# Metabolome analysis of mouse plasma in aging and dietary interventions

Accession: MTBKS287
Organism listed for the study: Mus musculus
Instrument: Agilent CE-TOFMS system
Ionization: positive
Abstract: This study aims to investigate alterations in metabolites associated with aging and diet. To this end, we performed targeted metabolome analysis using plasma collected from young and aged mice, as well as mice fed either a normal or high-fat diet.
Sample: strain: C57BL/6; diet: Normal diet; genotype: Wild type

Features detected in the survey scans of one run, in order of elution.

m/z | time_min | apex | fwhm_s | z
153.035 | 2.55 | 6.3e3 | 5 | -
66.427 | 2.55 | 5.7e3 | 7 | -
162.990 | 2.56 | 3.5e3 | 7 | -
67.257 | 2.56 | 2.9e3 | 7 | -
93.052 | 2.58 | 3.6e3 | 14 | -
267.234 | 2.58 | 2.6e3 | 23 | -
164.984 | 2.59 | 2.6e3 | 6 | -
65.799 | 2.60 | 1.2e4 | 4 | -
55.037 | 2.60 | 1.1e4 | 5 | -
153.031 | 2.60 | 6.6e3 | 3 | -
116.986 | 2.61 | 4.5e3 | 4 | -
66.230 | 2.64 | 9.9e3 | 14 | -
66.024 | 2.64 | 8.9e3 | 4 | -
66.455 | 2.64 | 5.7e3 | 6 | -
67.327 | 2.64 | 2.6e3 | 3 | -
385.290 | 2.66 | 2.6e3 | 17 | -
125.043 | 2.66 | 2.6e3 | 11 | -
66.159 | 2.67 | 1.3e4 | 3 | -
68.023 | 2.67 | 4.1e3 | 14 | -
93.049 | 2.68 | 4.2e3 | 12 | -
164.991 | 2.68 | 2.7e3 | 7 | -
182.033 | 2.69 | 3.4e3 | 29 | -
66.940 | 2.70 | 3.4e3 | 7 | -
66.662 | 2.72 | 4.4e3 | 5 | -
66.690 | 2.72 | 4.3e3 | 5 | -
66.549 | 2.77 | 5.1e3 | 7 | -
66.756 | 2.77 | 4.0e3 | 5 | -
67.238 | 2.79 | 2.9e3 | 9 | -
67.025 | 2.80 | 3.2e3 | 3 | -
66.851 | 2.81 | 3.7e3 | 4 | -
66.577 | 2.82 | 4.9e3 | 5 | -
67.285 | 2.82 | 2.7e3 | 9 | -
97.171 | 2.84 | 6.3e3 | 123 | -
162.995 | 2.84 | 3.8e3 | 7 | -
87.077 | 2.84 | 2.6e3 | 7 | -
67.162 | 2.85 | 3.5e3 | 23 | -
164.991 | 2.85 | 2.8e3 | 9 | -
153.035 | 2.87 | 6.4e3 | 23 | -
311.254 | 2.87 | 4.8e3 | 24 | -
67.209 | 2.87 | 3.2e3 | 5 | -
413.323 | 2.88 | 3.3e3 | 3 | -
297.239 | 2.92 | 2.6e3 | 7 | 1
66.024 | 2.94 | 9.1e3 | 14 | -
87.079 | 2.95 | 2.8e3 | 119 | -
107.068 | 2.96 | 3.7e3 | 5 | -
66.860 | 2.96 | 3.6e3 | 9 | -
66.474 | 2.98 | 5.8e3 | 9 | -
67.332 | 2.98 | 2.7e3 | 5 | -
165.003 | 2.99 | 3.0e3 | 5 | -
116.996 | 3.01 | 4.7e3 | 14 | -
267.228 | 3.01 | 2.6e3 | 17 | -
66.352 | 3.02 | 6.4e3 | 7 | -
153.031 | 3.04 | 7.4e3 | 49 | -
64.018 | 3.04 | 3.7e3 | 31 | -
162.995 | 3.04 | 3.6e3 | 3 | -
68.024 | 3.07 | 4.0e3 | 5 | -
66.836 | 3.07 | 3.6e3 | 5 | -
183.211 | 3.07 | 2.5e3 | 31 | -
66.024 | 3.09 | 8.9e3 | 8 | -
67.247 | 3.09 | 2.7e3 | 5 | -
162.990 | 3.10 | 3.4e3 | 4 | -
68.072 | 3.12 | 2.8e3 | 8 | -
385.291 | 3.15 | 2.6e3 | 9 | -
66.935 | 3.16 | 3.4e3 | 6 | -
133.035 | 3.17 | 1.2e4 | 239 | -
68.998 | 3.18 | 6.3e3 | 225 | -
182.033 | 3.18 | 3.5e3 | 27 | -
93.050 | 3.19 | 4.3e3 | 11 | -
93.053 | 3.22 | 3.6e3 | 35 | -
413.323 | 3.25 | 3.8e3 | 38 | -
66.653 | 3.26 | 4.4e3 | 5 | -
65.888 | 3.27 | 1.1e4 | 9 | -
487.358 | 3.27 | 3.0e3 | 77 | -
311.254 | 3.32 | 4.9e3 | 68 | -
68.076 | 3.32 | 2.7e3 | 5 | -
355.281 | 3.34 | 6.5e3 | 251 | -
67.011 | 3.35 | 3.4e3 | 3 | -
67.030 | 3.35 | 3.3e3 | 5 | -
66.898 | 3.36 | 3.7e3 | 4 | -
66.361 | 3.37 | 6.5e3 | 5 | -
83.149 | 3.37 | 2.7e3 | 17 | -
162.995 | 3.38 | 3.8e3 | 5 | -
107.072 | 3.39 | 3.5e3 | 45 | -
182.038 | 3.39 | 2.8e3 | 7 | -
165.020 | 3.39 | 2.7e3 | 10 | -
66.314 | 3.41 | 6.9e3 | 7 | -
66.230 | 3.42 | 9.0e3 | 16 | -
116.997 | 3.42 | 4.5e3 | 13 | -
66.474 | 3.44 | 5.5e3 | 5 | -
164.991 | 3.44 | 2.8e3 | 10 | -
487.366 | 3.46 | 2.8e3 | 5 | -
117.010 | 3.50 | 2.6e3 | 5 | -
55.037 | 3.51 | 1.1e4 | 5 | -
66.653 | 3.51 | 4.4e3 | 6 | -
385.291 | 3.51 | 2.7e3 | 16 | -
153.035 | 3.52 | 6.5e3 | 5 | -
93.049 | 3.52 | 3.5e3 | 5 | -
487.358 | 3.58 | 3.0e3 | 29 | -
297.238 | 3.58 | 2.8e3 | 13 | -
267.228 | 3.59 | 2.6e3 | 12 | -
66.230 | 3.61 | 8.2e3 | 5 | -
116.986 | 3.62 | 4.8e3 | 11 | -
413.330 | 3.62 | 3.5e3 | 5 | -
165.004 | 3.62 | 3.1e3 | 7 | -
267.234 | 3.62 | 2.6e3 | 28 | -
66.563 | 3.65 | 5.0e3 | 7 | -
66.756 | 3.65 | 3.8e3 | 5 | -
66.723 | 3.66 | 4.2e3 | 6 | -
66.620 | 3.67 | 4.6e3 | 5 | -
67.285 | 3.67 | 2.9e3 | 6 | -
64.018 | 3.68 | 3.6e3 | 103 | -
68.021 | 3.72 | 4.4e3 | 13 | -
153.035 | 3.74 | 5.9e3 | 7 | -
83.149 | 3.75 | 2.7e3 | 13 | -
66.371 | 3.76 | 6.4e3 | 7 | -
162.990 | 3.77 | 3.8e3 | 14 | -
297.245 | 3.78 | 2.6e3 | 11 | -
66.019 | 3.80 | 9.2e3 | 5 | -
97.211 | 3.81 | 3.8e3 | 7 | -
66.794 | 3.81 | 3.8e3 | 6 | -
162.995 | 3.81 | 3.6e3 | 5 | -
66.964 | 3.81 | 3.3e3 | 12 | -
66.181 | 3.82 | 1.3e4 | 11 | -
153.031 | 3.82 | 6.9e3 | 35 | -
66.281 | 3.86 | 7.4e3 | 7 | -
93.051 | 3.86 | 4.1e3 | 25 | -
68.016 | 3.87 | 4.5e3 | 5 | -
182.032 | 3.91 | 3.4e3 | 38 | -
116.996 | 3.92 | 4.5e3 | 5 | -
135.027 | 3.92 | 3.1e3 | 133 | -
297.238 | 3.92 | 2.8e3 | 5 | -
66.558 | 3.94 | 5.1e3 | 5 | -
67.181 | 3.96 | 3.5e3 | 5 | -
69.000 | 3.97 | 5.2e3 | 16 | -
66.160 | 3.99 | 1.3e4 | 4 | -
487.366 | 4.00 | 3.3e3 | 5 | -
83.149 | 4.00 | 2.7e3 | 15 | -
68.075 | 4.00 | 2.6e3 | 7 | -
66.019 | 4.05 | 8.9e3 | 6 | -
67.299 | 4.05 | 2.7e3 | 5 | -
116.996 | 4.07 | 4.5e3 | 7 | -
66.181 | 4.09 | 1.3e4 | 7 | -
67.162 | 4.12 | 3.6e3 | 5 | -
413.331 | 4.14 | 3.4e3 | 7 | -
66.465 | 4.15 | 5.5e3 | 8 | -
297.245 | 4.16 | 3.0e3 | 21 | -
116.996 | 4.17 | 4.7e3 | 5 | -
66.983 | 4.17 | 3.0e3 | 7 | -
67.238 | 4.17 | 2.8e3 | 7 | -
65.902 | 4.18 | 1.0e4 | 4 | -
311.260 | 4.19 | 4.6e3 | 5 | -
67.190 | 4.19 | 3.3e3 | 8 | -
69.000 | 4.20 | 5.5e3 | 5 | -
66.615 | 4.20 | 4.7e3 | 6 | -
66.770 | 4.20 | 4.0e3 | 11 | -
164.984 | 4.21 | 2.6e3 | 7 | -
413.323 | 4.22 | 3.8e3 | 68 | -
182.037 | 4.22 | 2.6e3 | 6 | -
66.028 | 4.25 | 9.1e3 | 7 | -
183.216 | 4.25 | 3.1e3 | 8 | -
55.037 | 4.28 | 1.1e4 | 10 | -
68.997 | 4.29 | 5.6e3 | 9 | -
66.606 | 4.29 | 4.8e3 | 6 | -
73.064 | 4.30 | 6.4e3 | 465 | -
487.358 | 4.31 | 3.1e3 | 54 | -
67.285 | 4.32 | 2.8e3 | 11 | -
66.992 | 4.34 | 3.3e3 | 12 | -
68.080 | 4.35 | 2.7e3 | 7 | -
125.039 | 4.36 | 3.2e3 | 126 | -
425.219 | 4.38 | 7.4e3 | 69 | -
66.917 | 4.38 | 3.4e3 | 4 | -
164.984 | 4.38 | 2.7e3 | 5 | -
165.013 | 4.38 | 2.7e3 | 5 | -
66.531 | 4.39 | 5.0e3 | 8 | -
153.031 | 4.40 | 7.0e3 | 7 | -
116.996 | 4.41 | 4.2e3 | 14 | -
64.984 | 4.42 | 2.8e3 | 7 | -
93.049 | 4.44 | 3.6e3 | 11 | -
162.995 | 4.44 | 3.6e3 | 28 | -
67.195 | 4.46 | 3.1e3 | 6 | -
165.063 | 4.47 | 5.9e3 | 264 | -
117.010 | 4.48 | 2.6e3 | 8 | -
385.291 | 4.50 | 2.6e3 | 4 | -
67.138 | 4.51 | 4.2e3 | 5 | -
68.020 | 4.51 | 4.1e3 | 33 | -
153.031 | 4.52 | 6.2e3 | 5 | -
66.888 | 4.55 | 3.7e3 | 5 | -
66.997 | 4.58 | 3.3e3 | 3 | -
66.230 | 4.59 | 8.6e3 | 17 | -
311.254 | 4.59 | 5.1e3 | 25 | -
97.202 | 4.59 | 2.7e3 | 9 | -
153.035 | 4.60 | 6.5e3 | 6 | -
68.997 | 4.60 | 5.6e3 | 11 | -
385.291 | 4.60 | 2.6e3 | 9 | -
83.149 | 4.61 | 2.7e3 | 7 | -
66.385 | 4.62 | 6.1e3 | 5 | -
162.990 | 4.65 | 3.7e3 | 8 | -
153.031 | 4.67 | 6.4e3 | 7 | -
66.019 | 4.68 | 9.0e3 | 7 | -
55.037 | 4.71 | 1.0e4 | 13 | -
